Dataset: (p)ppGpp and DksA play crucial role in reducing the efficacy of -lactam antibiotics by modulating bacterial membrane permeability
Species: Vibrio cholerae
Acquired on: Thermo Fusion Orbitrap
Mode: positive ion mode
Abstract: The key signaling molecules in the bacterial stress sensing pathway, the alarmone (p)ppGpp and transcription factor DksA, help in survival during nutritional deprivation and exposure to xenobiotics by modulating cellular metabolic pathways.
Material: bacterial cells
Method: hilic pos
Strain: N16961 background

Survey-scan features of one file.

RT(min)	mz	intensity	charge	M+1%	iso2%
5.46	678.656	1.6e4	-	-	-
5.46	754.841	1.5e4	-	-	-
5.46	696.627	1.4e4	-	-	-
5.46	680.653	1.4e4	-	-	-
5.46	602.726	1.4e4	-	-	-
5.46	588.749	1.3e4	-	-	-
5.46	277.062	1.3e4	-	-	-
5.46	138.055	1.3e4	-	-	-
5.46	317.182	8.7e3	-	-	-
5.46	590.747	7.4e3	-	-	-
5.46	525.281	6.9e3	-	-	-
5.46	664.679	6.9e3	-	-	-
5.46	676.659	6.6e3	-	-	-
5.46	199.206	6.0e3	-	-	-
5.46	359.983	5.5e3	-	-	-
5.46	269.211	5.4e3	-	-	-
5.49	148.097	5.9e4	-	-	-
5.49	148.060	4.2e4	-	-	-
5.49	155.082	3.6e4	-	-	-
5.49	239.106	2.9e4	-	-	-
5.49	479.187	2.3e4	-	-	-
5.49	364.137	1.6e4	-	-	-
5.49	118.123	1.5e4	-	-	-
5.49	454.171	1.1e4	-	-	-
5.49	130.050	5.6e3	-	-	-
5.52	346.197	3.7e4	1	18	-
5.52	193.998	3.3e4	-	-	-
5.52	184.144	2.0e4	-	-	-
5.52	688.156	1.8e4	-	-	-
5.52	417.235	1.4e4	-	-	-
5.52	130.086	1.3e4	-	-	-
5.52	530.535	7.5e3	-	-	-
5.52	248.838	6.3e3	-	-	-
5.52	278.196	5.6e3	-	-	-
5.55	286.176	1.9e4	-	-	-
5.55	202.144	1.7e4	-	-	-
5.55	178.024	1.3e4	-	-	-
5.55	279.039	9.6e3	-	-	-
5.55	125.107	8.8e3	-	-	-
5.55	384.153	7.1e3	-	-	-
5.55	692.633	6.7e3	-	-	-
5.58	215.139	7.2e4	1	12	-
5.58	165.055	6.1e4	-	-	-
5.58	199.108	6.0e4	-	-	-
5.58	136.076	4.8e4	-	-	-
5.58	272.247	2.7e4	-	-	-
5.58	203.022	2.1e4	-	-	-
5.58	148.039	1.9e4	-	-	-
5.58	257.993	1.6e4	-	-	-
5.58	123.044	1.3e4	-	-	-
5.58	223.119	1.1e4	-	-	-
5.58	185.995	1.0e4	-	-	-
5.58	246.145	1.0e4	-	-	-
5.58	246.097	8.6e3	-	-	-
5.58	156.150	6.1e3	-	-	-
5.61	153.102	2.0e4	-	-	-
5.61	428.132	1.4e4	-	-	-
5.61	220.154	1.2e4	-	-	-
5.61	205.118	1.0e4	-	-	-
5.61	497.854	9.9e3	-	-	-
5.61	343.198	7.1e3	-	-	-
5.61	738.612	5.9e3	-	-	-
5.61	166.054	5.6e3	-	-	-
5.61	326.207	5.6e3	-	-	-
5.64	70.065	8.2e4	-	-	-
5.64	569.020	6.7e4	-	-	-
5.64	175.144	6.6e4	-	-	-
5.64	606.976	5.2e4	-	-	-
5.64	287.012	3.9e4	-	-	-
5.64	191.982	3.9e4	-	-	-
5.64	591.002	3.5e4	-	-	-
5.64	553.046	3.2e4	-	-	-
5.64	286.017	3.0e4	-	-	-
5.64	249.062	2.7e4	-	-	-
5.64	362.121	2.4e4	-	-	-
5.64	364.954	1.5e4	-	-	-
5.64	138.091	1.4e4	-	-	-
5.64	400.898	1.4e4	-	-	-
5.64	142.086	1.3e4	-	-	-
5.64	145.097	1.0e4	-	-	-
5.64	200.997	9.9e3	-	-	-
5.64	307.999	9.2e3	-	-	-
5.64	127.087	9.0e3	-	-	-
5.64	300.928	9.0e3	-	-	-
5.64	308.994	8.6e3	-	-	-
5.64	209.176	5.5e3	-	-	-
5.64	170.096	5.4e3	-	-	-
5.67	99.092	4.8e4	-	-	-
5.67	204.159	2.4e4	-	-	-
5.67	316.187	1.2e4	-	-	-
5.67	382.982	1.1e4	-	-	-
5.67	244.166	8.6e3	-	-	-
5.67	186.149	7.4e3	-	-	-
5.67	427.378	6.0e3	-	-	-
5.70	122.925	3.5e4	-	-	-
5.70	213.207	2.5e4	-	-	-
5.70	199.001	2.2e4	-	-	-
5.70	199.039	1.6e4	-	-	-
5.70	220.902	1.3e4	-	-	-
5.70	174.149	1.3e4	-	-	-
5.70	84.081	1.1e4	-	-	-
5.70	154.005	1.1e4	-	-	-
5.70	112.979	9.7e3	-	-	-
5.70	184.181	9.4e3	-	-	-
5.70	213.934	8.4e3	-	-	-
5.70	133.086	5.8e3	-	-	-
5.70	392.906	5.7e3	-	-	-
5.73	158.012	8.3e4	-	-	-
5.73	165.051	7.8e4	1	18	17
5.73	196.952	4.7e4	-	-	-
5.73	166.134	4.0e4	-	-	-
5.73	396.646	2.9e4	-	-	-
5.73	236.915	2.6e4	-	-	-
5.73	228.171	1.7e4	-	-	-
5.73	278.956	1.4e4	-	-	-
5.73	220.941	1.1e4	-	-	-
5.73	191.887	8.6e3	-	-	-
5.73	143.995	8.2e3	-	-	-
5.73	302.746	8.2e3	-	-	-
5.73	204.220	8.1e3	-	-	-
5.73	602.470	7.9e3	-	-	-
5.73	530.535	7.7e3	-	-	-
5.73	374.656	7.5e3	-	-	-
5.73	266.753	7.1e3	-	-	-
5.73	636.415	7.0e3	-	-	-
5.73	446.591	6.8e3	-	-	-
5.73	222.941	6.7e3	-	-	-
5.73	185.021	6.4e3	-	-	-
5.73	323.299	6.2e3	-	-	-
5.76	294.929	4.2e4	-	-	-
5.76	542.514	1.6e4	-	-	-
5.76	124.024	1.5e4	-	-	-
5.76	558.488	1.1e4	-	-	-
5.76	270.885	1.1e4	-	-	-
5.76	421.668	8.2e3	-	-	-
5.76	616.447	7.9e3	-	-	-
5.76	604.467	7.9e3	-	-	-
5.76	268.831	7.8e3	-	-	-
5.76	205.086	7.1e3	-	-	-
5.76	237.979	6.7e3	-	-	-
5.76	439.639	6.6e3	-	-	-
5.76	634.418	6.6e3	-	-	-
5.76	374.860	6.3e3	-	-	-
5.76	376.678	5.7e3	-	-	-
5.76	171.113	5.6e3	-	-	-
5.76	270.829	5.6e3	-	-	-
5.79	263.070	7.2e4	1	11	-
5.79	146.165	4.7e4	-	-	-
5.79	206.048	4.6e4	-	-	-
5.79	96.922	2.8e4	-	-	-
5.79	98.975	2.2e4	-	-	-
5.79	242.795	1.9e4	-	-	-
5.79	129.139	1.8e4	-	-	-
5.79	177.087	1.8e4	-	-	-
5.79	180.978	1.7e4	-	-	-
5.79	262.972	1.7e4	-	-	-
5.79	338.981	1.6e4	-	-	-
5.79	79.990	1.5e4	-	-	-
5.79	299.014	1.5e4	-	-	-
5.79	141.005	1.3e4	-	-	-
5.79	178.036	1.2e4	-	-	-
5.79	316.727	1.2e4	-	-	-
5.79	300.753	1.1e4	-	-	-
5.79	226.821	1.0e4	-	-	-
5.79	246.841	9.5e3	-	-	-
5.79	301.026	9.4e3	-	-	-
5.79	376.938	8.9e3	-	-	-
5.79	437.642	7.8e3	-	-	-
5.79	217.118	7.7e3	-	-	-
5.79	376.684	7.3e3	-	-	-
5.79	462.853	7.1e3	-	-	-
5.79	158.997	6.7e3	-	-	-
5.79	456.603	6.7e3	-	-	-
5.79	400.670	6.6e3	-	-	-
5.79	116.986	6.6e3	-	-	-
5.79	344.818	6.3e3	-	-	-
5.79	322.770	6.1e3	-	-	-
5.79	320.722	6.0e3	-	-	-
5.79	250.865	5.9e3	-	-	-
5.79	368.862	5.7e3	-	-	-
5.79	235.190	5.7e3	-	-	-
5.79	446.879	5.7e3	-	-	-
5.79	548.506	5.4e3	-	-	-
5.82	314.988	3.4e4	-	-	-
5.82	305.269	2.2e4	-	-	-
5.82	142.035	1.9e4	-	-	-
5.82	227.223	1.8e4	-	-	-
5.82	244.792	1.6e4	-	-	-
5.82	388.921	1.5e4	-	-	-
5.82	278.952	1.3e4	-	-	-
5.82	433.229	1.3e4	-	-	-
5.82	403.219	1.1e4	-	-	-
5.82	526.540	1.1e4	-	-	-
5.82	302.751	1.0e4	-	-	-
5.82	380.673	1.0e4	-	-	-
5.82	316.920	9.8e3	-	-	-
5.82	324.741	8.7e3	-	-	-
5.82	162.900	8.5e3	-	-	-
5.82	692.377	8.4e3	-	-	-
5.82	116.107	7.5e3	-	-	-
5.82	264.181	7.2e3	-	-	-
5.82	248.838	7.2e3	-	-	-
5.82	620.442	7.0e3	-	-	-
5.82	136.105	6.5e3	-	-	-
5.85	160.901	5.3e4	-	-	-
5.85	296.030	2.2e4	-	-	-
5.85	534.277	1.8e4	-	-	-
5.85	362.192	1.7e4	-	-	-
5.85	318.725	1.5e4	-	-	-
5.85	199.192	1.4e4	-	-	-
5.85	243.134	1.2e4	-	-	-
5.85	184.045	1.2e4	-	-	-
5.85	220.064	1.1e4	-	-	-
5.85	316.959	1.0e4	-	-	-
5.85	202.969	1.0e4	-	-	-
5.85	228.818	9.4e3	-	-	-
5.85	390.918	7.6e3	-	-	-
5.85	271.806	7.1e3	-	-	-
5.85	172.908	6.6e3	-	-	-
5.85	124.923	6.1e3	-	-	-
5.85	221.138	6.1e3	-	-	-
5.85	235.921	5.6e3	-	-	-
5.88	218.943	7.5e4	-	-	-
5.88	209.128	4.8e4	-	-	-
5.88	120.966	3.6e4	-	-	-
5.88	332.182	2.8e4	-	-	-
5.88	182.032	1.9e4	-	-	-
5.88	169.134	1.7e4	-	-	-
5.88	463.240	1.5e4	-	-	-
5.88	104.992	1.5e4	-	-	-
5.88	98.919	1.1e4	-	-	-
5.88	78.956	1.1e4	-	-	-
5.88	168.862	1.1e4	-	-	-
5.88	332.894	1.0e4	-	-	-
5.88	260.186	9.6e3	-	-	-
5.88	172.851	9.3e3	-	-	-
5.88	208.133	8.9e3	-	-	-
5.88	112.112	8.5e3	-	-	-
5.88	144.928	8.4e3	-	-	-
5.88	308.767	7.8e3	-	-	-
5.88	283.225	7.6e3	-	-	-
5.88	419.214	7.2e3	-	-	-
5.88	174.160	7.2e3	-	-	-
5.88	98.071	5.5e3	-	-	-
5.91	473.265	8.6e4	1	30	-
5.91	94.930	7.9e4	-	-	-
5.91	453.167	5.3e4	-	-	-
5.91	251.967	2.9e4	-	-	-
5.91	178.873	2.5e4	-	-	-
5.91	434.313	2.3e4	-	-	-
5.91	262.912	2.1e4	-	-	-
5.91	414.215	1.9e4	-	-	-
5.91	207.098	1.7e4	-	-	-
5.91	280.097	1.5e4	-	-	-
5.91	336.845	1.3e4	-	-	-
5.91	96.928	1.3e4	-	-	-
5.91	303.166	9.1e3	-	-	-
5.91	326.738	7.1e3	-	-	-
5.91	199.206	6.9e3	-	-	-
5.91	250.808	6.8e3	-	-	-
5.93	786.165	7.5e4	1	28	-
5.93	223.119	5.1e4	-	-	-
5.93	259.092	3.6e4	-	-	-
5.93	335.004	3.3e4	-	-	-
5.93	348.177	2.4e4	-	-	-
5.93	810.133	1.9e4	-	-	-
5.93	299.100	1.8e4	-	-	-
5.93	304.150	1.4e4	-	-	-
5.93	389.203	1.3e4	-	-	-
5.93	222.112	1.1e4	-	-	-
5.93	386.132	6.6e3	-	-	-
5.93	537.166	5.7e3	-	-	-
5.96	139.098	7.3e4	-	-	-
5.96	143.082	5.8e4	-	-	-
5.96	318.166	4.7e4	-	-	-
5.96	163.071	3.9e4	-	-	-
5.96	148.042	3.0e4	-	-	-
5.96	344.091	2.8e4	-	-	-
5.96	235.144	2.0e4	-	-	-
5.96	218.114	1.2e4	-	-	-
5.96	337.056	1.2e4	-	-	-
5.96	248.186	8.7e3	-	-	-
5.96	187.126	6.7e3	-	-	-
5.99	355.011	8.3e4	-	-	-
5.99	194.967	6.3e4	-	-	-
5.99	357.008	5.1e4	-	-	-
5.99	359.007	3.2e4	-	-	-
5.99	923.461	3.2e4	-	-	-
5.99	392.967	2.7e4	-	-	-
5.99	212.939	2.1e4	-	-	-
5.99	376.102	1.5e4	-	-	-
5.99	375.188	1.3e4	-	-	-
5.99	396.963	1.1e4	-	-	-
5.99	358.197	1.1e4	-	-	-
5.99	356.122	1.1e4	-	-	-
6.02	276.108	6.6e4	-	-	-
6.02	220.082	3.2e4	-	-	-
6.02	227.114	2.7e4	-	-	-
6.02	470.047	2.0e4	-	-	-
6.02	236.149	1.8e4	-	-	-
6.02	354.012	1.5e4	-	-	-
6.02	215.139	8.3e3	-	-	-
6.05	630.071	7.1e4	-	-	-
6.05	635.991	5.9e4	-	-	-
6.05	261.928	4.3e4	-	-	-
6.05	418.068	3.4e4	-	-	-
6.05	582.061	3.3e4	-	-	-
6.05	923.712	3.0e4	-	-	-
6.05	245.954	2.3e4	-	-	-
6.05	206.102	1.7e4	-	-	-
6.05	256.069	1.4e4	-	-	-
6.08	668.027	7.7e4	-	-	-
6.08	225.970	7.4e4	-	-	-
6.08	285.085	7.0e4	-	-	-
6.08	457.112	6.9e4	-	-	-
6.08	148.038	6.3e4	-	-	-
6.08	333.061	5.7e4	-	-	-
6.08	375.115	5.1e4	-	-	-
6.08	290.135	4.7e4	-	-	-
6.08	328.091	4.3e4	-	-	-
6.08	757.265	4.1e4	-	-	-
6.08	648.272	3.9e4	-	-	-
6.08	359.265	3.5e4	-	-	-
6.08	313.091	3.5e4	-	-	-
6.08	344.182	3.3e4	-	-	-
6.08	923.963	3.0e4	-	-	-
6.08	193.118	2.8e4	-	-	-
6.08	227.034	2.8e4	-	-	-
6.08	525.183	2.6e4	-	-	-
6.08	134.081	1.9e4	-	-	-
6.08	242.054	1.9e4	-	-	-
6.08	391.284	1.8e4	-	-	-
6.08	192.159	1.8e4	-	-	-
6.08	258.145	1.5e4	-	-	-
6.08	200.176	1.5e4	-	-	-
6.08	274.140	1.4e4	-	-	-
6.08	423.235	1.2e4	-	-	-
6.08	288.155	1.1e4	-	-	-
6.08	213.233	1.1e4	-	-	-
6.08	362.155	1.0e4	-	-	-
6.08	241.011	8.8e3	-	-	-
6.08	127.098	8.5e3	-	-	-
6.08	275.124	8.4e3	-	-	-
6.08	115.050	8.3e3	-	-	-
6.11	300.059	8.3e4	-	-	-
6.11	918.146	7.3e4	-	-	-
6.11	476.188	7.0e4	-	-	-
6.11	662.914	6.3e4	-	-	-
6.11	174.886	6.3e4	-	-	-
6.11	131.034	6.0e4	-	-	-
6.11	231.098	5.9e4	-	-	-
6.11	212.842	4.3e4	-	-	-
6.11	327.107	4.2e4	-	-	-
6.11	146.081	3.6e4	-	-	-
6.11	469.277	3.2e4	1	29	-
6.11	422.036	2.9e4	-	-	-
6.11	213.098	2.9e4	-	-	-
6.11	315.109	2.9e4	-	-	-
6.11	897.216	2.5e4	-	-	-
6.11	85.029	2.3e4	-	-	-
6.11	384.188	2.2e4	-	-	-
6.11	131.047	2.0e4	-	-	-
6.11	132.077	1.9e4	-	-	-
6.11	284.135	1.8e4	-	-	-
6.11	195.113	1.8e4	-	-	-
6.11	306.075	1.6e4	-	-	-
6.11	320.145	1.2e4	-	-	-
6.11	180.077	1.1e4	-	-	-
6.11	442.965	1.1e4	-	-	-
6.11	164.092	1.0e4	-	-	-
6.11	100.076	8.4e3	-	-	-
6.14	605.018	7.5e4	-	-	-
6.14	253.130	6.6e4	-	-	-
6.14	405.010	6.5e4	-	-	-
6.14	157.061	6.5e4	-	-	-
6.14	846.313	4.3e4	-	-	-
6.14	74.060	3.5e4	-	-	-
6.14	148.083	3.4e4	-	-	-
6.14	729.231	2.9e4	-	-	-
6.14	766.183	2.8e4	-	-	-
6.14	233.113	1.9e4	-	-	-
6.14	159.076	1.7e4	-	-	-
6.14	117.066	1.3e4	-	-	-
6.14	285.098	1.2e4	-	-	-
6.14	130.086	1.0e4	-	-	-
6.14	203.086	8.3e3	-	-	-
6.17	276.119	8.2e4	-	-	-
6.17	213.123	5.9e4	-	-	-
6.17	314.075	5.0e4	-	-	-
6.17	620.100	4.9e4	-	-	-
6.17	325.113	4.2e4	-	-	-
6.17	162.112	3.2e4	-	-	-
6.17	737.320	2.9e4	-	-	-
6.17	134.045	2.8e4	-	-	-
6.17	144.066	2.2e4	-	-	-
6.17	689.122	2.1e4	-	-	-
6.20	386.026	7.7e4	1	10	-
6.20	730.243	5.3e4	-	-	-
6.20	344.086	4.4e4	-	-	-
6.20	129.066	3.9e4	-	-	-
